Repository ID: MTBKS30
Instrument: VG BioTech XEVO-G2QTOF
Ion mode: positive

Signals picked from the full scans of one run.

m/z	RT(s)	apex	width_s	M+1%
618.239	279	8.6e2	2	-
837.300	279	6.5e2	1	-
652.224	279	1.3e3	2	27
644.252	279	1.1e3	2	-
309.622	279	6.5e2	2	-
1016.357	279	5.1e2	2	-
636.243	279	7.4e2	3	-
527.196	280	7.6e2	1	-
465.197	280	5.4e2	2	-
625.148	280	5.7e2	1	-
1274.393	280	5.1e2	0	-
644.259	280	7.6e2	3	-
463.131	280	8.3e2	1	-
1274.375	281	7.9e2	0	39
433.115	281	5.4e2	3	-
1290.373	281	5.9e2	3	-
590.278	281	1.0e3	3	33
545.213	281	7.1e2	1	-
661.256	281	6.7e2	1	-
779.269	281	6.3e2	3	-
1274.388	281	5.6e2	2	56
665.212	281	9.9e2	3	48
175.148	281	5.8e2	5	-
1205.376	282	1.3e3	3	56
511.195	282	7.0e2	4	-
674.237	282	6.5e2	3	45
646.263	282	6.4e2	2	-
692.236	282	1.0e3	2	-
566.221	282	5.2e2	2	-
563.208	282	4.9e2	2	-
661.247	283	1.1e3	4	-
606.261	283	6.8e2	3	-
628.255	283	5.7e2	2	-
606.274	283	9.7e2	4	-
646.175	283	8.4e2	1	-
664.278	283	7.8e2	3	-
539.343	283	7.1e2	2	24
627.171	283	1.5e3	2	19
664.260	283	6.3e2	3	-
458.220	283	5.4e2	1	-
642.240	283	4.8e2	3	55
529.204	283	7.5e2	1	-
665.203	283	5.4e2	1	-
566.214	283	5.5e2	1	-
630.270	283	5.2e2	3	-
834.263	283	4.7e2	1	-
646.275	283	6.9e2	3	-
151.111	283	5.4e2	2	-
563.218	283	4.5e2	1	-
611.172	283	6.3e2	1	-
904.287	283	5.0e2	1	-
651.238	284	8.1e2	1	-
427.227	284	5.8e2	1	-
458.210	284	1.4e3	3	-
622.257	284	6.5e2	3	-
628.175	284	5.4e2	2	-
427.238	284	5.4e2	1	-
692.252	284	5.2e2	1	-
834.276	284	5.5e2	2	-
903.289	284	1.0e3	2	-
513.213	284	5.1e2	3	-
646.196	284	4.8e2	1	-
593.166	284	4.7e2	0	-
690.225	284	8.8e2	3	-
610.167	284	6.2e2	3	-
904.305	284	4.7e2	1	34
421.185	284	8.6e2	2	-
692.239	284	7.2e2	1	-
566.217	284	6.4e2	1	-
210.155	284	5.2e2	1	-
738.354	285	4.9e2	1	-
527.188	285	1.1e3	1	-
133.101	285	1.2e3	2	-
644.183	285	8.6e2	1	-
903.281	285	8.2e2	2	-
787.305	285	5.9e2	2	37
163.038	285	6.6e2	5	-
211.122	285	5.9e2	2	-
510.190	285	5.6e2	1	-
192.147	285	5.6e2	2	-
495.162	285	5.3e2	2	-
611.185	285	8.3e2	2	26
603.246	285	6.5e2	3	-
510.178	285	5.3e2	1	-
593.164	285	4.6e2	1	-
635.231	286	9.3e2	2	-
1006.896	286	8.5e2	1	-
606.276	286	7.3e2	4	-
609.158	286	8.0e2	1	-
903.297	286	6.8e2	1	-
1006.640	286	6.0e2	1	91
818.269	286	5.9e2	1	-
707.235	286	5.0e2	1	-
1006.658	286	7.7e2	2	27
678.250	286	5.6e2	3	-
169.977	286	4.7e2	1	-
1341.867	286	1.1e3	2	-
664.202	286	9.3e2	1	-
1006.396	286	5.3e2	1	-
645.193	286	5.3e2	1	-
606.267	286	1.0e3	2	26
738.363	286	7.5e2	2	-
158.958	286	6.9e2	1	-
1342.197	286	8.3e2	3	-
738.350	286	7.2e2	1	-
570.261	286	5.5e2	1	-
1342.869	286	6.6e2	2	-
1290.370	286	5.1e2	1	-
1341.530	287	9.7e2	2	83
527.192	287	1.2e3	4	-
818.281	287	7.5e2	2	-
779.278	287	4.9e2	1	-
433.114	287	1.2e3	3	-
588.262	287	7.2e2	3	-
1105.432	287	6.8e2	1	71
633.226	287	5.8e2	1	-
636.254	287	4.8e2	1	-
706.223	287	8.8e2	1	-
635.238	287	1.1e3	3	-
1293.899	287	9.4e2	2	-
1298.401	287	9.1e2	1	-
1342.217	287	7.0e2	1	-
834.295	287	6.5e2	0	-
604.273	287	4.5e2	1	-
635.227	287	8.4e2	2	-
664.254	287	6.4e2	0	-
678.239	287	6.3e2	1	-
1294.383	287	5.5e2	2	-
602.252	287	4.7e2	2	-
664.223	288	1.0e3	2	35
1299.440	288	4.9e2	1	-
1294.428	288	4.7e2	1	-
1002.310	288	4.7e2	3	-
777.255	288	1.4e3	2	46
604.256	288	1.1e3	5	-
1293.398	288	1.1e3	2	68
664.195	288	6.2e2	3	-
588.271	288	4.9e2	3	-
620.255	288	9.7e2	1	-
570.253	288	8.0e2	5	33
509.177	288	6.0e2	1	-
576.268	288	6.0e2	4	-
509.194	288	6.5e2	1	-
665.211	288	5.0e2	2	-
636.227	289	5.1e2	2	-
661.249	289	1.5e3	3	-
1457.555	289	5.1e2	1	73
664.267	289	9.4e2	1	-
1309.468	289	4.7e2	1	56
251.138	289	5.4e2	2	-
836.273	289	1.4e3	2	-
777.249	289	1.2e3	2	-
664.259	289	1.4e3	1	-
1351.474	289	5.4e2	1	-
322.629	289	5.4e2	2	-
673.206	289	5.4e2	3	-
627.180	289	4.5e2	0	-
644.254	290	5.1e2	2	-
111.020	290	7.7e2	2	-
553.236	290	5.4e2	1	-
565.215	290	6.6e2	3	-
652.222	290	5.0e2	1	-
509.182	290	1.5e3	3	26
449.110	290	8.6e2	2	-
632.204	290	6.9e2	1	-
837.294	290	4.5e2	1	-
553.246	290	9.6e2	2	-
631.205	290	5.8e2	2	-
1379.442	290	4.6e2	1	-
673.229	290	5.7e2	2	-
449.117	291	5.9e2	1	-
761.245	291	5.7e2	1	-
627.180	291	8.2e2	1	-
663.255	291	1.3e3	1	-
678.238	291	1.1e3	4	-
664.240	291	4.5e2	1	-
627.166	291	4.5e2	1	-
110.019	291	4.9e2	1	-
678.246	292	1.4e3	2	38
1338.449	292	9.8e2	2	-
501.214	292	5.5e2	3	-
808.325	292	9.5e2	2	39
458.209	292	4.9e2	1	-
809.310	292	5.3e2	1	-
483.204	292	6.6e2	3	-
1276.399	292	7.2e2	1	-
1285.386	292	7.2e2	1	-
611.180	292	5.8e2	1	-
251.137	292	4.7e2	1	-
610.172	292	6.5e2	1	-
483.215	292	4.9e2	2	-
1297.417	293	5.7e2	2	-
809.321	293	5.1e2	1	-
1106.408	293	6.9e2	1	26
1267.456	293	5.7e2	1	-
1276.388	293	1.2e3	3	60
1285.402	293	1.1e3	2	123
636.320	293	1.0e3	3	-
780.259	293	7.3e2	1	30
1338.423	293	5.5e2	1	-
